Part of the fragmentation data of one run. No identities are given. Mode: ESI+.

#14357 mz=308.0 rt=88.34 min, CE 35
293.7 [100.0]

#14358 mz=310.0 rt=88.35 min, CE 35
281.7 [10.9]
290.9 [100.0]

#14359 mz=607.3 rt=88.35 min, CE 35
606.9 [100.0]

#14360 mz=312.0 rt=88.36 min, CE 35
265.8 [9.0]
268.0 [18.1]
293.9 [100.0]
294.9 [9.0]

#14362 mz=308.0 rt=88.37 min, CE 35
287.8 [100.0]
290.0 [56.9]

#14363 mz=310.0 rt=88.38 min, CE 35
261.2 [73.5]
282.7 [32.1]
283.8 [100.0]
307.8 [93.6]

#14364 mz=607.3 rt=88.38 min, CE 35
606.9 [100.0]

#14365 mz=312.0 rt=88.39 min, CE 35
216.9 [57.6]
283.7 [30.0]
284.7 [28.7]
291.7 [100.0]
294.8 [94.3]
301.8 [81.0]

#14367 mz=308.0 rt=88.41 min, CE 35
266.8 [27.7]
279.8 [100.0]
281.1 [42.6]
287.1 [68.8]
291.2 [25.1]

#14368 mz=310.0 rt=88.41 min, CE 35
245.8 [8.9]
249.8 [28.3]
281.7 [15.5]
282.8 [100.0]
289.0 [93.0]
290.7 [17.6]
292.0 [19.1]

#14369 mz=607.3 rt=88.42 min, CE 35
606.9 [100.0]

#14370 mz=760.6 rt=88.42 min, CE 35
546.8 [100.0]
547.9 [18.8]
702.0 [5.1]
714.9 [5.6]
723.6 [4.1]
739.9 [4.7]
740.9 [7.5]
742.6 [70.3]
743.7 [11.1]

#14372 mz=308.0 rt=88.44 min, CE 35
280.7 [100.0]
306.0 [78.8]

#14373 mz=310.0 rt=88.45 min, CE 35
291.9 [57.4]
308.0 [100.0]

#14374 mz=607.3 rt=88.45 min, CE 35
606.9 [100.0]

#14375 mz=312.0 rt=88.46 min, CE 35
270.7 [77.0]
291.9 [100.0]
294.9 [21.3]

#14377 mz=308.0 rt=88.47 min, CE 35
244.9 [18.2]
279.8 [100.0]
280.7 [20.7]

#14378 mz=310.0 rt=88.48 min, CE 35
271.7 [100.0]
282.8 [61.4]
289.7 [32.5]
291.8 [60.1]

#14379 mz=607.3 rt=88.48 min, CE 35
606.9 [100.0]

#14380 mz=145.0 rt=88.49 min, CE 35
143.1 [100.0]

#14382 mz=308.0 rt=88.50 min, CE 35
254.8 [32.6]
289.7 [100.0]

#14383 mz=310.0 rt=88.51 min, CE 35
267.9 [97.3]
268.9 [39.4]
281.7 [100.0]
282.8 [29.2]
292.9 [23.1]

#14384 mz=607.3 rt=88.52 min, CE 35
606.9 [100.0]

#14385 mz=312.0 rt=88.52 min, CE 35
284.3 [100.0]
294.0 [75.2]

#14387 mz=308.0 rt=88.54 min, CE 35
242.0 [31.8]
265.7 [100.0]
279.8 [27.5]
283.8 [54.5]
289.3 [24.2]

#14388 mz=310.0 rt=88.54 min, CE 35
170.8 [100.0]
245.3 [28.8]
251.9 [67.9]
281.7 [84.3]
289.9 [55.9]

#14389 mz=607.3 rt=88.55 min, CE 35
606.9 [100.0]

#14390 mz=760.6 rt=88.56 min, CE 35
352.7 [5.8]
546.8 [100.0]
548.0 [13.7]
714.9 [5.4]
723.4 [6.3]
724.5 [6.9]
740.3 [6.2]
742.3 [10.8]
742.9 [50.4]

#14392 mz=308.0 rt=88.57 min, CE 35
247.7 [45.1]
265.8 [100.0]
288.7 [38.1]
290.9 [34.1]

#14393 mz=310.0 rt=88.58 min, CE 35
282.7 [100.0]
289.1 [52.7]
291.7 [87.5]

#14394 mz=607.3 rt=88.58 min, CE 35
606.9 [100.0]

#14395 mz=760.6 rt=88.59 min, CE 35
496.0 [4.5]
504.1 [4.3]
546.8 [100.0]
547.6 [5.0]
675.0 [4.3]
740.9 [4.5]
742.5 [46.1]
743.2 [9.4]
743.9 [6.6]

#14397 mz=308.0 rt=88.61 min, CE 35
261.3 [88.3]
289.8 [100.0]

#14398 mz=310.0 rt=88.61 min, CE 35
190.8 [17.4]
281.9 [100.0]
292.1 [26.9]

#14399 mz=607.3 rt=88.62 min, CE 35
606.9 [100.0]

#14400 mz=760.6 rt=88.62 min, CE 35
546.8 [100.0]
724.9 [6.3]
739.6 [9.1]
742.7 [77.1]
743.7 [9.0]
745.8 [4.5]

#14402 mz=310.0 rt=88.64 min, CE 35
222.0 [8.5]
267.8 [100.0]
281.7 [55.4]
282.7 [9.7]
290.7 [29.9]

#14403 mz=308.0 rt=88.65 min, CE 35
280.9 [100.0]
287.7 [24.4]
290.9 [36.7]

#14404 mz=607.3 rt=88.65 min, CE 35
606.9 [100.0]

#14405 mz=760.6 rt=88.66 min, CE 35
414.7 [4.1]
503.3 [8.9]
546.9 [100.0]
548.0 [10.7]
742.5 [59.6]
743.4 [4.7]

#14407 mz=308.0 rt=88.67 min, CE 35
266.7 [13.9]
287.2 [10.5]
290.7 [100.0]

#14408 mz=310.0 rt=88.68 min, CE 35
282.8 [100.0]

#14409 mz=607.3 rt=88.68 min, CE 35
606.9 [100.0]

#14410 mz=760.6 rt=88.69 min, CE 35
503.9 [4.3]
546.9 [100.0]
547.9 [8.3]
701.2 [5.9]
742.2 [20.6]
742.8 [60.8]
743.6 [11.5]

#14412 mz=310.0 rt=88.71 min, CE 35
268.3 [26.6]
274.3 [10.1]
281.8 [100.0]
290.9 [16.1]
295.0 [21.1]

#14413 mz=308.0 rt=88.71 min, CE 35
279.9 [100.0]
287.8 [88.3]

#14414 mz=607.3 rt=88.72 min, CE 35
606.9 [100.0]

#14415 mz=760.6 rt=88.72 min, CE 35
546.8 [100.0]
547.9 [12.6]
553.0 [6.8]
724.6 [4.9]
740.5 [4.1]
742.6 [47.8]
743.7 [5.6]

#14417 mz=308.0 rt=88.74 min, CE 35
265.3 [100.0]
289.2 [24.0]

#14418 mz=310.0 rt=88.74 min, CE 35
164.9 [26.7]
268.1 [100.0]
268.8 [44.5]
282.8 [57.1]
289.8 [50.8]

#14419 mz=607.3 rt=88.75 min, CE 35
606.9 [100.0]

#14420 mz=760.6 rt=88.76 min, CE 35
546.8 [100.0]
547.9 [7.0]
633.6 [5.5]
714.3 [5.9]
733.3 [4.9]
742.3 [31.0]
742.9 [54.9]

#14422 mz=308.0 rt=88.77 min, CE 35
307.5 [100.0]

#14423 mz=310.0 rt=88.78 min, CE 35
251.8 [66.8]
273.2 [100.0]
292.7 [22.8]

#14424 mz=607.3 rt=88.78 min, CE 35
607.0 [100.0]

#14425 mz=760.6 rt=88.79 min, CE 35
478.1 [7.5]
502.7 [6.0]
546.7 [100.0]
547.9 [8.8]
740.7 [5.6]
742.7 [70.9]
743.8 [8.0]
760.9 [45.2]

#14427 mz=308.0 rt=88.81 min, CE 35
279.9 [100.0]
282.0 [93.1]

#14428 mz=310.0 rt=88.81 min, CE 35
282.9 [100.0]

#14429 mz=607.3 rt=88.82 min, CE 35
606.9 [100.0]

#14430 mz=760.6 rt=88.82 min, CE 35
546.9 [100.0]
547.9 [5.1]
742.6 [65.6]
743.7 [7.5]

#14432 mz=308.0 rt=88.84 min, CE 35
280.7 [100.0]

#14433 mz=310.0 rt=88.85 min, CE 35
246.0 [27.0]
251.9 [44.9]
263.7 [69.6]
278.8 [80.3]
281.9 [31.6]
291.8 [58.4]
299.2 [68.1]
301.0 [100.0]

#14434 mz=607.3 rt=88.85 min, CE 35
606.9 [100.0]

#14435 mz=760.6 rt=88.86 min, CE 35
369.0 [4.4]
546.8 [100.0]
560.7 [4.0]
714.5 [6.1]
742.7 [54.9]
743.9 [15.6]

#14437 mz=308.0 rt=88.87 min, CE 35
272.8 [100.0]

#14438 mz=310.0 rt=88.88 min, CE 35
267.2 [90.6]
291.8 [100.0]

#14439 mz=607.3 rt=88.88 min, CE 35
606.9 [100.0]

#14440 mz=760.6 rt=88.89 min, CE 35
546.9 [100.0]
548.1 [10.0]
741.0 [5.5]
742.1 [17.3]
742.8 [55.5]

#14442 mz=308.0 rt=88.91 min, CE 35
265.7 [34.8]
279.8 [100.0]

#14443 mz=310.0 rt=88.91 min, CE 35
278.9 [25.9]
282.8 [100.0]
289.9 [14.4]
292.9 [59.1]

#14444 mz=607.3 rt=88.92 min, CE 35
606.9 [100.0]

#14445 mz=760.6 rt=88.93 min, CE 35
459.0 [4.5]
495.9 [4.9]
546.8 [100.0]
547.9 [11.8]
742.1 [15.7]
743.0 [56.5]
743.7 [7.2]

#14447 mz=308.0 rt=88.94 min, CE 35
272.3 [14.1]
273.0 [12.9]
279.7 [100.0]
281.8 [56.4]
305.2 [78.2]

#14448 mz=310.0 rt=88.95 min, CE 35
282.8 [100.0]
292.1 [79.2]
293.1 [44.0]

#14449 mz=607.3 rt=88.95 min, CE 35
606.9 [100.0]

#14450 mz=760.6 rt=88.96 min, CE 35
503.9 [5.8]
546.8 [100.0]
547.8 [18.1]
560.8 [6.9]
700.1 [5.3]
714.9 [5.2]
740.9 [5.7]
742.7 [53.4]

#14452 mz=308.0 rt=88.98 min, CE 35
280.8 [53.5]
288.8 [51.9]
289.7 [100.0]

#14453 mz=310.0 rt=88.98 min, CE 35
281.8 [100.0]

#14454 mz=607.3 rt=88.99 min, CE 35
606.9 [100.0]

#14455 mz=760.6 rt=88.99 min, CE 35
440.9 [4.2]
496.0 [4.7]
504.0 [5.8]
546.8 [100.0]
547.8 [5.7]
714.6 [6.7]
724.8 [6.1]
740.3 [7.9]
742.6 [62.6]
743.9 [15.5]

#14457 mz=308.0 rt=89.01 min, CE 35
290.7 [100.0]

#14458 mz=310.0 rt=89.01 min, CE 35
250.8 [39.3]
261.9 [36.1]
263.8 [42.2]
267.7 [100.0]
283.1 [19.8]
291.8 [99.0]

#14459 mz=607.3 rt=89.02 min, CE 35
606.9 [100.0]

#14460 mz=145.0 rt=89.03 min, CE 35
144.5 [100.0]

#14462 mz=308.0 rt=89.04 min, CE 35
265.7 [33.5]
266.7 [100.0]

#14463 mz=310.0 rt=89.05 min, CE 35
255.9 [20.4]
267.7 [100.0]
292.0 [38.2]

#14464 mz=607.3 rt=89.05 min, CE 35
606.9 [100.0]

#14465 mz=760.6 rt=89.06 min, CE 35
441.8 [4.7]
546.8 [100.0]
742.3 [17.9]
743.0 [44.3]
743.9 [4.5]

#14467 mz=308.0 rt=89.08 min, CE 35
223.8 [49.1]
262.1 [100.0]
266.8 [85.8]
272.9 [80.5]

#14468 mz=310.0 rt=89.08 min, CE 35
281.7 [100.0]
289.8 [48.3]
291.8 [61.2]
292.8 [47.4]

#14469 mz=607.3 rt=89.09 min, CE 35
606.9 [100.0]

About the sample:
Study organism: Solanum lycopersicum
Mass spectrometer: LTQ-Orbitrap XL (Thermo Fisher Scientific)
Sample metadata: organism: Solanum lycopersicum; tissue: fruit; ecotype: Micro-Tom; dev stage: stage 4 fruit; cultivar: Micro-Tom
Dataset: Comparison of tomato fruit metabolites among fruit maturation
